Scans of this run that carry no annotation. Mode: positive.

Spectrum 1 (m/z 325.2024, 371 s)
(95.055 5)
(105.037 8)
(131.060 6)
(145.074 5)
(149.069 6)
(157.076 10)
(171.094 7)
(172.101 5)
(173.069 6)
(244.899 5)
(264.255 12)
(282.300 6)
(323.184 15)
(325.202 100)

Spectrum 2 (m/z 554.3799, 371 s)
(86.062 9)
(104.075 45)
(105.077 4)
(124.971 17)
(166.039 4)
(181.003 21)
(184.051 31)
(224.087 8)
(240.082 49)
(258.094 100)
(259.096 9)
(520.372 43)
(521.377 17)
(522.382 4)

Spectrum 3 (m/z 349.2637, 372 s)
(81.034 1)
(95.052 1)
(107.054 1)
(109.034 5)
(123.051 14)
(124.055 1)
(135.053 2)
(179.120 100)
(180.124 12)
(193.137 3)
(293.198 6)
(294.200 1)
(331.251 2)
(349.263 22)

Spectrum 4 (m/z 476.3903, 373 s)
(74.023 10)
(116.040 7)
(129.974 7)
(344.342 100)
(345.346 31)
(367.308 8)
(386.354 12)
(440.367 9)
(442.286 56)
(443.289 17)
(458.377 7)
(473.343 10)
(474.334 15)
(476.392 9)

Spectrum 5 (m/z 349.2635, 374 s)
(95.053 4)
(109.034 10)
(119.055 5)
(123.051 70)
(124.054 6)
(133.073 4)
(135.052 7)
(137.068 5)
(179.120 100)
(180.124 13)
(293.198 51)
(294.202 8)
(331.252 5)
(349.264 56)

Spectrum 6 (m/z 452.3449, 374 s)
(107.989 5)
(108.973 10)
(126.003 35)
(164.023 25)
(165.007 10)
(182.036 24)
(280.285 5)
(376.288 25)
(377.294 5)
(405.223 11)
(432.318 100)
(433.322 25)
(434.333 69)
(435.336 15)

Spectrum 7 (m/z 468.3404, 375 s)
(85.066 10)
(98.951 36)
(141.999 10)
(154.985 18)
(172.998 11)
(294.303 100)
(295.306 21)
(312.315 22)
(313.321 7)
(327.315 12)
(392.285 8)
(425.296 10)
(448.312 8)
(466.322 7)

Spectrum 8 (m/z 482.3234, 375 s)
(136.045 6)
(150.064 4)
(206.132 3)
(220.149 4)
(358.299 35)
(359.302 10)
(360.311 3)
(407.278 3)
(418.323 28)
(419.326 8)
(422.300 100)
(423.303 30)
(424.300 7)
(482.323 69)

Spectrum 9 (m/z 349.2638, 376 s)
(95.053 7)
(109.034 13)
(119.055 7)
(121.072 7)
(123.051 100)
(124.053 6)
(133.074 6)
(135.052 8)
(137.068 8)
(179.120 72)
(293.197 78)
(294.202 14)
(331.256 10)
(349.264 79)

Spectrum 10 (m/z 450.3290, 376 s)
(107.990 4)
(108.974 5)
(126.003 8)
(136.973 3)
(164.024 8)
(182.035 11)
(280.284 4)
(324.314 4)
(358.277 4)
(376.289 26)
(377.292 6)
(432.318 100)
(433.321 26)
(434.331 12)

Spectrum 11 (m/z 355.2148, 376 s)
(105.037 6)
(107.055 5)
(119.053 5)
(131.057 9)
(143.056 5)
(145.075 8)
(148.060 5)
(153.061 4)
(159.090 6)
(297.180 4)
(310.332 7)
(337.201 7)
(353.196 7)
(355.213 100)

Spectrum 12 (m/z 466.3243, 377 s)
(84.045 2)
(98.952 2)
(142.000 1)
(154.985 6)
(294.303 100)
(295.306 25)
(296.310 2)
(312.314 25)
(313.318 7)
(392.285 6)
(393.288 2)
(448.313 6)
(449.315 2)
(466.324 8)

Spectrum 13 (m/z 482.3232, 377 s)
(136.046 7)
(150.063 5)
(206.133 3)
(220.148 5)
(358.299 35)
(359.303 10)
(360.314 3)
(407.275 2)
(418.322 28)
(419.325 8)
(422.300 100)
(423.303 28)
(424.300 7)
(482.323 62)

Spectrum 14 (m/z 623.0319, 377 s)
(289.932 4)
(331.943 7)
(351.950 6)
(393.963 14)
(413.969 9)
(415.966 11)
(455.982 14)
(457.978 5)
(475.989 17)
(477.985 31)
(540.004 77)
(541.005 7)
(558.015 28)
(623.032 100)

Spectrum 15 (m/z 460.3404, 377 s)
(108.017 14)
(136.904 15)
(154.916 8)
(168.042 4)
(172.929 4)
(190.939 3)
(294.304 3)
(318.302 3)
(336.315 100)
(337.320 29)
(338.322 2)
(400.313 2)
(443.217 5)
(458.283 2)

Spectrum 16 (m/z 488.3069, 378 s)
(120.937 6)
(145.971 4)
(165.068 4)
(176.970 42)
(194.982 4)
(312.316 4)
(365.294 6)
(427.251 8)
(445.264 100)
(446.267 21)
(447.279 11)
(461.230 3)
(479.238 4)
(488.309 7)

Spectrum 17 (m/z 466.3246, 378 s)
(84.046 3)
(98.952 2)
(154.985 6)
(294.302 100)
(295.306 26)
(296.310 2)
(312.314 23)
(313.318 6)
(392.284 5)
(393.289 1)
(448.313 5)
(449.318 1)
(466.324 8)

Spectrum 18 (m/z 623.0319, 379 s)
(289.929 5)
(331.943 8)
(351.951 7)
(393.964 18)
(413.971 10)
(415.966 9)
(455.983 17)
(457.977 4)
(475.989 16)
(477.985 32)
(540.004 78)
(541.007 10)
(558.015 28)
(623.032 100)

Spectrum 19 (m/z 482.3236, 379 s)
(136.046 9)
(150.062 7)
(184.053 4)
(220.148 5)
(356.283 5)
(358.299 33)
(359.303 13)
(418.324 42)
(419.326 13)
(420.285 11)
(422.300 100)
(423.303 29)
(424.298 6)
(482.323 94)

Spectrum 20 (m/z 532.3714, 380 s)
(86.062 4)
(104.075 24)
(105.079 1)
(146.955 6)
(184.051 2)
(429.270 2)
(473.296 100)
(474.299 27)
(475.302 4)
(492.375 2)
(532.371 14)

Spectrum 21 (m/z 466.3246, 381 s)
(95.052 2)
(98.952 2)
(154.984 7)
(294.302 100)
(295.306 23)
(296.310 3)
(312.314 24)
(313.319 5)
(392.285 6)
(393.290 2)
(448.314 5)
(449.316 2)
(463.252 2)
(466.325 11)

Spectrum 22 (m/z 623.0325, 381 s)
(289.929 4)
(331.943 9)
(351.952 6)
(393.962 13)
(413.970 10)
(415.965 9)
(455.983 14)
(457.978 4)
(475.990 17)
(477.986 31)
(540.004 79)
(541.007 9)
(558.014 27)
(623.032 100)

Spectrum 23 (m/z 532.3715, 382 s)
(86.062 3)
(104.075 21)
(105.078 2)
(146.955 6)
(164.968 1)
(429.266 2)
(471.278 3)
(473.296 100)
(474.299 27)
(475.301 4)
(489.264 1)
(492.378 1)
(532.370 13)

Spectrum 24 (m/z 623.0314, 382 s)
(289.929 6)
(331.942 10)
(351.950 6)
(393.963 17)
(413.970 12)
(415.966 10)
(455.983 16)
(457.978 5)
(475.990 17)
(477.985 28)
(540.004 80)
(541.007 8)
(558.015 27)
(623.032 100)

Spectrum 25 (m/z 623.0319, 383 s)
(331.943 9)
(351.952 6)
(393.963 16)
(413.970 12)
(415.966 11)
(455.982 15)
(457.979 5)
(475.989 16)
(477.984 28)
(540.003 81)
(541.008 9)
(558.015 27)
(623.032 100)

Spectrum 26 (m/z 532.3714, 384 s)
(86.061 3)
(104.074 22)
(105.078 3)
(131.058 1)
(146.955 7)
(171.093 1)
(194.915 1)
(353.198 1)
(469.253 1)
(471.277 5)
(473.296 100)
(474.299 26)
(475.301 4)
(532.372 15)

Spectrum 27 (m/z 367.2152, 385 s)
(93.037 4)
(95.016 4)
(105.038 4)
(107.053 5)
(109.034 3)
(119.056 3)
(121.072 3)
(133.073 4)
(145.074 4)
(159.092 3)
(161.109 4)
(163.087 3)
(307.190 10)
(367.214 100)

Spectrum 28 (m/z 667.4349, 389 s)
(147.987 2)
(307.192 4)
(309.205 3)
(323.187 3)
(325.200 2)
(353.200 2)
(355.217 1)
(367.215 100)
(368.219 23)
(369.230 21)
(370.235 4)
(371.222 1)
(542.486 1)
(560.502 1)

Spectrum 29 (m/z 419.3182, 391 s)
(98.952 1)
(137.041 11)
(138.045 1)
(154.984 1)
(179.056 4)
(218.133 1)
(356.280 1)
(417.255 1)
(419.318 100)

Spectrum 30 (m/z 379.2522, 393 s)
(98.951 100)
(116.967 5)
(119.056 6)
(154.985 95)
(179.120 5)
(291.152 19)
(309.162 35)
(310.164 8)
(323.185 4)
(327.174 18)
(339.183 4)
(340.183 4)
(377.220 4)
(377.291 5)

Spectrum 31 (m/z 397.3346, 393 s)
(70.027 9)
(109.069 9)
(115.057 100)
(141.041 7)
(159.090 7)
(183.096 9)
(189.079 13)
(223.132 8)
(291.151 7)
(311.117 7)
(334.298 12)
(335.293 10)
(339.184 10)
(373.253 7)

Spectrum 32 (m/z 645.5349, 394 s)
(264.253 77)
(265.256 16)
(280.249 33)
(325.201 6)
(500.480 11)
(502.494 87)
(503.498 35)
(504.504 7)
(518.491 14)
(520.505 100)
(521.510 33)
(522.515 7)
(642.442 7)
(643.438 7)

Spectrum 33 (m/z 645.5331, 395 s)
(262.237 7)
(264.253 86)
(265.257 12)
(280.250 29)
(500.485 11)
(502.495 100)
(503.498 43)
(504.504 11)
(518.490 9)
(520.506 99)
(521.509 40)
(627.522 5)
(642.453 7)
(643.432 7)

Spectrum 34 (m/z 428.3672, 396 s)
(84.993 70)
(85.066 1)
(85.997 4)
(95.052 1)
(109.069 1)
(144.075 12)
(145.079 1)
(267.253 4)
(268.257 1)
(285.264 1)
(369.291 19)
(370.294 4)
(428.367 100)

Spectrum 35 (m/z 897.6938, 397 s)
(75.007 6)
(85.066 3)
(93.021 25)
(133.021 4)
(299.284 4)
(317.294 100)
(318.296 20)
(391.275 38)
(392.279 7)
(395.310 5)
(450.351 26)
(451.354 8)
(471.326 13)
(487.289 4)

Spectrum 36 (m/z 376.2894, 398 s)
(84.046 4)
(91.992 3)
(106.010 1)
(294.303 43)
(295.306 8)
(330.281 100)
(331.284 18)
(332.279 28)
(333.282 3)
(376.290 2)

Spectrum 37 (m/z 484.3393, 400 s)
(136.045 4)
(146.982 12)
(150.063 2)
(220.149 2)
(338.332 4)
(360.314 33)
(361.317 8)
(409.292 18)
(410.297 10)
(411.300 3)
(440.282 4)
(481.331 2)
(481.833 2)
(484.339 100)

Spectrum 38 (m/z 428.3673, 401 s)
(84.993 91)
(85.066 1)
(85.997 4)
(95.051 2)
(123.088 1)
(129.050 1)
(144.076 13)
(267.253 5)
(285.266 2)
(369.291 20)
(370.295 5)
(428.367 100)

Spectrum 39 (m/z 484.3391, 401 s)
(136.046 4)
(146.983 13)
(150.063 2)
(220.148 2)
(338.330 4)
(360.314 33)
(361.318 9)
(409.291 19)
(410.297 13)
(411.299 3)
(440.281 5)
(481.330 2)
(481.831 2)
(484.339 100)

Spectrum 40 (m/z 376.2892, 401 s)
(84.046 5)
(91.992 3)
(106.010 1)
(294.302 46)
(295.306 9)
(330.281 100)
(331.285 18)
(332.279 27)
(333.282 3)
(376.291 1)

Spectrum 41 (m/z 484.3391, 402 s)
(136.046 5)
(145.975 1)
(146.982 15)
(150.062 3)
(206.133 2)
(220.149 2)
(338.331 4)
(360.315 32)
(361.317 9)
(409.292 20)
(410.298 13)
(411.299 3)
(440.282 5)
(484.339 100)

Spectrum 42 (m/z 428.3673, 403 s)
(84.993 100)
(85.065 1)
(85.996 3)
(95.052 1)
(97.069 1)
(98.950 2)
(109.070 1)
(123.089 2)
(129.052 1)
(144.075 12)
(267.255 6)
(369.292 21)
(370.293 3)
(428.367 88)

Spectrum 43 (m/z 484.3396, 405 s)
(122.028 3)
(136.046 5)
(146.983 15)
(178.101 2)
(206.132 2)
(341.168 3)
(347.189 4)
(360.315 27)
(361.317 7)
(409.293 19)
(410.296 12)
(481.360 3)
(482.327 4)
(484.339 100)

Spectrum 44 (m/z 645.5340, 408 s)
(126.003 5)
(262.239 7)
(264.253 77)
(265.256 14)
(280.249 26)
(500.478 10)
(502.495 90)
(503.499 37)
(504.500 7)
(518.490 11)
(520.505 100)
(521.511 30)
(522.517 6)
(643.434 5)

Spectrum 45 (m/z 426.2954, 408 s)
(84.993 9)
(130.002 2)
(138.026 5)
(139.032 4)
(152.043 3)
(166.061 3)
(236.145 2)
(346.299 5)
(347.302 2)
(362.293 23)
(363.297 3)
(369.290 2)
(411.272 3)
(426.294 100)

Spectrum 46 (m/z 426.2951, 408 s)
(84.993 11)
(138.026 8)
(139.033 7)
(144.073 3)
(152.044 2)
(166.059 3)
(208.110 2)
(222.127 2)
(346.299 7)
(362.294 26)
(363.296 5)
(369.291 2)
(411.270 4)
(426.295 100)

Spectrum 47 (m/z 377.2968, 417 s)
(95.052 2)
(107.054 1)
(109.034 5)
(109.069 1)
(123.051 13)
(135.052 2)
(137.068 2)
(179.120 100)
(180.124 13)
(193.138 3)
(321.230 6)
(330.280 2)
(359.286 3)
(377.296 33)

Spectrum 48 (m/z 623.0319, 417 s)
(289.930 4)
(331.943 8)
(351.950 5)
(393.963 15)
(413.970 10)
(415.965 9)
(455.982 14)
(457.979 5)
(475.989 17)
(477.986 31)
(540.003 79)
(541.006 9)
(558.015 24)
(623.032 100)

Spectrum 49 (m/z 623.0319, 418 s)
(289.930 6)
(331.943 10)
(351.951 6)
(393.964 21)
(413.970 12)
(415.965 10)
(455.982 17)
(457.977 5)
(475.988 17)
(477.986 33)
(540.004 86)
(541.006 9)
(558.015 26)
(623.032 100)

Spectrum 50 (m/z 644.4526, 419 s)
(104.075 43)
(132.074 14)
(264.253 63)
(265.257 11)
(280.249 24)
(325.202 8)
(500.476 7)
(502.496 70)
(503.498 26)
(518.491 7)
(520.506 74)
(521.508 26)
(641.557 7)
(644.452 100)

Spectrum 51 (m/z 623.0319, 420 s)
(289.930 6)
(331.943 7)
(351.950 6)
(393.963 15)
(413.971 11)
(415.965 11)
(455.983 15)
(475.989 16)
(477.985 28)
(478.983 5)
(540.003 78)
(541.006 8)
(558.015 23)
(623.031 100)

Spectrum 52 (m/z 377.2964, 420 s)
(109.034 6)
(109.069 7)
(123.051 76)
(124.054 6)
(135.053 6)
(137.069 7)
(161.108 6)
(179.121 25)
(303.220 9)
(311.176 5)
(321.231 67)
(322.235 13)
(359.285 7)
(377.296 100)

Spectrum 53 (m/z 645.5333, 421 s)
(104.074 7)
(262.239 7)
(264.253 71)
(265.258 12)
(280.250 34)
(500.481 11)
(502.495 88)
(503.497 38)
(504.504 7)
(518.489 10)
(519.494 6)
(520.506 100)
(521.508 38)
(522.513 7)

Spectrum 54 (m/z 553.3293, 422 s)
(105.039 39)
(121.035 30)
(121.072 29)
(143.058 30)
(157.077 50)
(171.094 51)
(196.102 77)
(197.112 41)
(211.128 94)
(212.131 32)
(223.132 32)
(263.125 47)
(319.192 75)
(553.331 100)

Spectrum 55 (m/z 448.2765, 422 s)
(134.073 9)
(151.085 6)
(156.054 25)
(184.050 6)
(202.062 27)
(209.116 6)
(287.184 19)
(338.329 10)
(359.178 26)
(367.311 7)
(387.180 7)
(445.254 6)
(445.311 6)
(448.277 100)

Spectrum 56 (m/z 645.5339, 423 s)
(121.071 7)
(262.238 9)
(264.253 83)
(265.256 15)
(280.250 36)
(281.253 6)
(500.480 14)
(502.496 96)
(503.497 42)
(518.492 15)
(520.506 100)
(521.510 42)
(522.513 10)
(627.527 6)

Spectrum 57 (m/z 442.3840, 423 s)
(84.993 56)
(85.996 4)
(104.075 2)
(107.055 2)
(109.070 2)
(144.076 12)
(145.076 2)
(184.053 2)
(281.268 3)
(383.307 14)
(384.309 5)
(439.302 2)
(440.302 2)
(442.383 100)

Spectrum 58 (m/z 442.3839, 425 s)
(84.993 90)
(85.997 4)
(91.019 2)
(97.033 2)
(97.069 2)
(105.040 2)
(109.071 2)
(144.055 2)
(144.075 10)
(145.075 2)
(281.264 4)
(383.308 18)
(384.304 3)
(442.384 100)

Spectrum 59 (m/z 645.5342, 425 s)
(262.237 7)
(264.254 75)
(265.257 13)
(280.250 28)
(281.255 7)
(500.476 11)
(502.495 94)
(503.496 39)
(504.499 6)
(518.488 12)
(520.506 100)
(521.510 35)
(522.517 9)
(643.427 5)

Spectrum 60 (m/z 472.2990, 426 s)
(140.044 1)
(204.967 3)
(313.190 1)
(315.218 3)
(316.221 1)
(331.203 1)
(375.243 4)
(376.242 1)
(412.275 68)
(413.279 20)
(414.281 2)
(469.319 1)
(472.299 100)

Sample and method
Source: Sarcophyton glaucum
MS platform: maXis
Strain: S. glaucum clade D
Method: C18 reverse phase, ESI positive, maXis
Latitude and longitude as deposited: 7.31 N, 134.23 E
Material: soft coral crude extract
Setting: Siaies Tunnel
Extract: dichloromethane-methanol (1:1)
Title: Sarcophyton coral samples from Palau
Keywords: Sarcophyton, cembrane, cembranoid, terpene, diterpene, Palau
